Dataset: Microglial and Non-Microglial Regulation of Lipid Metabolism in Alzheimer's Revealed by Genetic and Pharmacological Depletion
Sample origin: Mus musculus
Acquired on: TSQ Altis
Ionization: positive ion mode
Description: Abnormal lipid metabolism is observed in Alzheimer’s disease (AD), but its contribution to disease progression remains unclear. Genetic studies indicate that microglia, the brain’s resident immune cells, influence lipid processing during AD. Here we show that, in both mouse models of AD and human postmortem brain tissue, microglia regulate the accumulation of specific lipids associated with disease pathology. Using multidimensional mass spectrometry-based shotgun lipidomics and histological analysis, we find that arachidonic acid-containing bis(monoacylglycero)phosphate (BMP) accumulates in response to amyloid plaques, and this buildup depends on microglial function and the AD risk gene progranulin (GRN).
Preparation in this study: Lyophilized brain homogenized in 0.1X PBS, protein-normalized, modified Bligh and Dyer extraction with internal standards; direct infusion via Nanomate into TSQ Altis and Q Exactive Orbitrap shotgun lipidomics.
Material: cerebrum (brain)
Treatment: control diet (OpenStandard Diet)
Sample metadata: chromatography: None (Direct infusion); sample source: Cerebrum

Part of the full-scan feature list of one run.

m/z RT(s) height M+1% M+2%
631.3 101 2.3e5 - -
995.6 101 2.1e5 - -
867.3 101 2.1e5 - -
632.2 101 1.7e5 - -
645.1 101 1.5e5 - -
606.8 101 1.4e5 - -
655.0 101 1.4e5 - -
672.5 101 1.3e5 - -
732.7 102 3.4e5 - -
937.6 102 2.7e5 - -
881.6 102 2.7e5 - -
720.2 102 2.5e5 - -
873.1 102 2.4e5 - -
996.3 102 2.4e5 - -
934.8 102 2.4e5 - -
972.9 102 2.2e5 - -
893.8 102 2.1e5 - -
716.8 103 2.4e5 - -
965.2 103 1.9e5 - -
959.9 103 1.9e5 - -
864.0 103 1.8e5 - -
618.6 103 1.5e5 - -
828.2 103 4.1e5 - -
897.5 103 3.5e5 - -
600.9 103 2.4e5 - -
929.9 103 2.0e5 - -
967.1 103 2.0e5 - -
661.2 103 1.7e5 - -
684.8 103 1.6e5 - -
648.7 103 1.6e5 - -
706.1 103 1.3e5 - -
993.5 104 2.8e5 - -
885.2 104 2.4e5 - -
986.9 104 2.3e5 - -
998.0 104 2.1e5 - -
931.8 104 2.0e5 - -
889.2 104 2.0e5 - -
988.3 104 1.9e5 - -
623.9 104 1.6e5 - -
639.6 104 1.6e5 - -
897.0 105 2.9e5 - -
996.6 105 2.2e5 - -
963.2 105 2.2e5 - -
630.7 105 1.7e5 - -
719.3 106 2.7e5 - -
728.0 106 2.5e5 - -
881.9 106 2.0e5 - -
918.9 106 1.9e5 - -
992.3 106 1.8e5 - -
612.5 106 1.3e5 - -
977.8 107 2.0e5 - -
904.0 107 1.9e5 - -
625.7 107 1.2e5 - -
948.5 107 2.3e5 - -
689.8 107 1.6e5 - -
971.4 108 2.9e5 - -
925.6 108 2.3e5 - -
969.6 108 2.1e5 - -
984.0 108 2.0e5 - -
644.1 108 1.6e5 - -
641.3 108 1.5e5 - -
640.3 108 1.4e5 - -
974.6 109 2.3e5 - -
998.9 109 2.3e5 - -
940.1 109 2.2e5 - -
924.2 109 2.1e5 - -
602.7 109 1.2e5 - -
642.7 110 1.7e5 - -
650.5 110 1.1e5 - -
708.7 111 3.8e5 - -
956.1 111 2.0e5 - -
720.1 111 1.5e5 - -
968.3 111 2.0e5 - -
951.3 111 2.0e5 - -
894.8 112 2.9e5 - -
910.9 112 2.3e5 - -
991.9 112 1.9e5 - -
619.8 112 1.3e5 - -
646.1 112 1.2e5 - -
977.4 114 2.3e5 - -
975.0 114 2.2e5 - -
643.2 115 1.5e5 - -
618.2 115 1.1e5 - -
732.9 115 2.2e5 - -
993.8 115 1.9e5 - -
975.4 116 2.1e5 - -
615.0 116 1.5e5 - -
